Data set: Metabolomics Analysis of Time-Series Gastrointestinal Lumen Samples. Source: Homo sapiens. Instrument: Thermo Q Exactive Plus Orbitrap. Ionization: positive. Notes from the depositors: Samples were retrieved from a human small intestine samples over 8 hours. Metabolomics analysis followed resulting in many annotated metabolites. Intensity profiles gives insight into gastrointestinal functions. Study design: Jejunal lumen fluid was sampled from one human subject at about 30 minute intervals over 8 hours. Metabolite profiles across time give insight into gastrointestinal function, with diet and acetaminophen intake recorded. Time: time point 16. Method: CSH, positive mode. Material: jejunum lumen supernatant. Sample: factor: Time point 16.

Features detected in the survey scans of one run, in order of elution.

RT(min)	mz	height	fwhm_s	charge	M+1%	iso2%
3.77	214.071	2.9e5	9	-	-	-
3.77	411.432	2.6e5	3	-	-	-
3.77	318.242	1.6e5	9	-	-	-
3.78	216.924	4.3e5	18	-	-	-
3.78	158.965	2.3e5	18	-	-	-
3.78	750.603	1.9e5	3	1	52	-
3.79	135.102	5.3e5	12	-	-	-
3.79	803.547	2.4e5	7	1	55	-
3.80	419.351	3.5e5	3	1	36	-
3.80	298.275	1.4e5	13	-	-	-
3.80	430.245	1.3e5	3	-	-	-
3.81	442.427	5.4e5	4	1	30	-
3.81	142.997	2.7e5	82	-	-	-
3.81	319.337	1.7e5	3	-	-	-
3.81	808.517	1.6e5	1	-	-	-
3.81	786.534	1.5e5	3	-	-	-
3.81	746.541	1.3e5	3	-	-	-
3.82	139.123	7.5e5	5	-	-	-
3.82	781.579	5.9e5	3	1	42	-
3.82	764.552	3.1e5	3	1	46	-
3.82	196.160	1.6e5	15	-	-	-
3.82	359.328	1.5e5	6	-	-	-
3.82	729.530	1.2e5	2	-	-	-
3.83	785.583	7.0e5	2	1	51	8
3.83	757.552	6.8e5	3	1	45	13
3.83	214.147	6.4e5	11	1	13	-
3.83	722.515	6.0e5	3	1	36	-
3.83	214.030	4.6e5	4	-	-	-
3.83	827.630	3.5e5	2	1	49	-
3.83	841.647	3.3e5	3	1	52	-
3.83	150.027	2.6e5	12	-	-	-
3.83	920.464	1.7e5	3	1	60	-
3.83	213.229	1.5e5	5	-	-	-
3.83	444.406	1.3e5	3	-	-	-
3.84	466.382	2.1e5	12	-	-	-
3.84	853.481	1.6e5	7	-	-	-
3.84	214.068	1.6e5	3	-	-	-
3.84	180.103	1.4e5	9	-	-	-
3.84	846.460	1.2e5	3	-	-	-
3.86	992.744	2.8e5	5	1	60	-
3.86	592.473	2.3e5	4	1	42	-
3.86	747.591	4.1e5	3	1	59	-
3.86	714.509	2.0e5	3	-	-	-
3.86	508.459	1.3e5	2	-	-	-
3.87	521.441	2.2e5	9	-	-	-
3.87	580.459	1.5e5	2	-	-	-
3.87	653.402	1.4e5	2	-	-	-
3.88	506.422	8.0e5	12	-	-	-
3.88	436.329	3.6e5	4	-	-	-
3.88	852.478	3.6e5	6	-	-	-
3.88	449.339	3.5e5	10	1	31	-
3.88	502.346	3.1e5	3	1	28	-
3.88	547.405	2.4e5	2	-	-	-
3.88	603.468	2.4e5	2	-	-	-
3.88	589.452	2.2e5	2	1	33	-
3.88	997.699	2.1e5	4	1	53	-
3.88	383.368	2.0e5	2	-	-	-
3.88	463.355	1.9e5	8	1	32	-
3.88	1020.774	1.8e5	4	1	65	-
3.88	324.291	1.3e5	2	-	-	-
3.89	214.143	1.5e5	3	-	-	-
3.89	842.449	1.4e5	3	-	-	-
3.90	196.162	1.3e5	9	-	-	-
3.91	214.029	1.6e5	3	-	-	-
3.91	444.458	1.2e5	2	-	-	-
3.92	139.124	6.2e5	6	-	-	-
3.92	214.071	3.0e5	3	-	-	-
3.92	507.426	2.7e5	13	-	-	-
3.92	346.882	1.3e5	11	-	-	-
3.93	214.144	2.8e5	2	-	-	-
3.93	597.415	2.8e5	3	1	35	-
3.93	214.109	2.4e5	13	-	-	-
3.93	753.580	1.5e5	2	-	-	-
3.94	520.438	5.2e5	13	-	-	-
3.94	214.150	5.2e5	4	-	-	-
3.94	214.035	5.1e5	4	-	-	-
3.94	460.365	1.3e5	2	-	-	-
3.94	294.940	1.9e5	12	-	-	-
3.94	420.407	1.7e5	2	-	-	-
3.95	429.242	5.0e5	17	-	-	-
3.95	362.928	4.3e5	11	-	-	-
3.95	216.924	3.8e5	14	-	-	-
3.95	457.273	2.3e5	6	-	-	-
3.96	466.887	1.2e5	8	-	-	-
3.97	135.102	6.4e5	21	-	-	-
3.97	198.197	1.5e5	7	-	-	-
3.97	214.113	1.4e5	3	-	-	-
3.97	337.275	1.2e5	4	-	-	-
3.98	352.899	2.1e5	11	-	-	-
3.98	430.245	1.3e5	12	-	-	-
3.98	746.541	1.2e5	2	-	-	-
3.99	356.911	2.5e5	13	-	-	-
3.99	424.898	1.9e5	9	-	-	-
3.99	278.894	1.7e5	13	-	-	-
3.99	420.887	2.2e5	10	-	-	-
3.99	142.160	1.2e5	4	-	-	-
4.00	214.150	5.4e5	2	-	-	-
4.00	151.097	2.2e5	180	-	-	-
4.00	488.874	1.5e5	8	-	-	-
4.00	159.027	1.4e5	18	-	-	-
4.00	398.899	1.1e5	5	-	-	-
4.01	430.915	3.7e5	11	-	-	-
4.01	472.904	1.8e5	10	-	-	-
4.01	937.584	1.6e5	2	1	57	-
4.01	218.921	1.5e5	10	-	-	-
4.01	534.875	1.2e5	6	-	-	-
4.02	433.367	1.2e5	2	-	-	-
4.02	788.547	1.2e5	7	-	-	-
4.03	962.676	4.4e5	2	1	68	-
4.04	214.113	1.5e5	5	-	-	-
4.04	540.891	1.4e5	9	-	-	-
4.05	587.430	1.5e5	3	-	-	-
4.06	196.180	1.6e5	16	-	-	-
4.06	736.553	1.6e5	4	1	66	-
4.06	734.536	1.7e5	2	-	-	-
4.07	615.405	2.1e5	5	1	44	-
4.08	397.384	8.3e5	3	1	29	-
4.08	594.475	6.9e5	3	1	36	-
4.08	139.124	6.7e5	8	-	-	-
4.08	1175.873	6.2e5	3	1	73	33
4.08	714.569	5.6e5	3	1	53	87
4.08	667.419	5.3e5	4	1	44	-
4.08	414.302	2.4e5	3	1	42	-
4.08	488.448	1.9e5	3	-	-	-
4.08	313.275	1.6e5	3	-	-	-
4.08	718.533	1.5e5	2	-	-	-
4.08	460.417	1.3e5	2	-	-	-
4.09	433.417	5.7e5	3	1	27	-
4.09	475.464	5.5e5	3	1	36	-
4.09	489.480	4.0e5	3	1	52	-
4.09	698.560	3.0e5	3	-	-	-
4.09	738.552	2.0e5	3	1	42	-
4.09	796.527	3.1e5	3	1	56	-
4.09	213.229	1.6e5	4	-	-	-
4.09	214.958	1.5e5	4	-	-	-
4.10	481.379	1.7e5	3	-	-	-
4.11	840.492	1.8e5	3	1	26	-
4.12	196.162	1.5e5	15	-	-	-
4.12	367.378	1.3e5	2	-	-	-
4.12	420.887	1.8e5	3	-	-	-
4.12	608.468	1.5e5	5	-	-	-
4.12	803.547	1.4e5	2	1	57	-
4.12	499.427	1.3e5	3	-	-	-
4.12	239.226	1.2e5	10	-	-	-
4.13	214.030	3.8e5	5	-	-	-
4.13	431.354	1.5e5	3	-	-	-
4.15	828.478	2.3e5	5	-	-	-
4.16	760.490	5.8e5	4	1	45	-
4.16	517.346	4.6e5	3	1	27	-
4.16	562.405	4.0e5	3	1	37	-
4.16	604.452	3.4e5	3	1	51	-
4.16	618.468	3.3e5	3	1	45	-
4.16	337.275	2.0e5	4	-	-	-
4.16	512.470	1.6e5	3	-	-	-
4.16	759.568	1.5e5	3	-	-	-
4.16	818.448	1.3e5	4	-	-	-
4.16	896.465	1.2e5	4	1	39	-
4.16	761.584	2.3e5	3	1	41	-
4.16	214.113	1.7e5	5	-	-	-
4.16	803.631	1.3e5	2	-	-	-
4.16	359.329	1.2e5	4	-	-	-
4.17	306.280	7.9e5	4	1	22	-
4.17	764.524	6.2e5	4	1	51	7
4.17	786.506	3.8e5	7	1	48	12
4.17	698.515	3.0e5	4	1	55	-
4.17	729.581	2.5e5	3	1	40	-
4.17	339.291	2.4e5	3	1	18	-
4.17	341.318	2.0e5	26	-	-	-
4.17	724.531	1.8e5	5	1	51	-
4.17	308.296	1.6e5	3	-	-	-
4.17	298.275	1.6e5	12	-	-	-
4.17	324.291	1.3e5	3	-	-	-
4.18	712.554	7.4e5	3	1	41	15
4.18	854.494	1.7e5	6	1	26	-
4.18	829.481	1.3e5	4	-	-	-
4.18	650.538	1.2e5	4	1	29	-
4.19	734.535	1.9e5	3	1	42	-
4.19	694.544	1.5e5	2	-	-	-
4.19	756.518	1.2e5	2	-	-	-
4.19	139.124	6.7e5	9	-	-	-
4.19	780.533	2.5e5	2	1	44	-
4.19	318.242	1.6e5	7	-	-	-
4.19	700.576	1.4e5	2	-	-	-
4.20	776.236	2.4e5	4	1	65	56
4.20	225.210	1.6e5	9	-	-	-
4.20	393.317	1.2e5	2	-	-	-
4.23	214.071	2.8e5	20	-	-	-
4.23	198.197	1.3e5	7	-	-	-
4.23	424.898	1.5e5	8	-	-	-
4.24	803.546	1.9e5	8	-	-	-
4.24	540.892	1.5e5	9	-	-	-
4.25	196.181	1.8e5	16	-	-	-
4.26	214.036	5.0e5	3	-	-	-
4.26	352.899	1.9e5	8	-	-	-
4.26	196.160	1.5e5	23	-	-	-
4.26	488.874	1.2e5	7	-	-	-
4.27	214.106	5.0e5	76	-	-	-
4.27	601.447	4.9e5	4	1	51	-
4.27	466.887	1.4e5	5	-	-	-
4.27	346.882	1.3e5	8	-	-	-
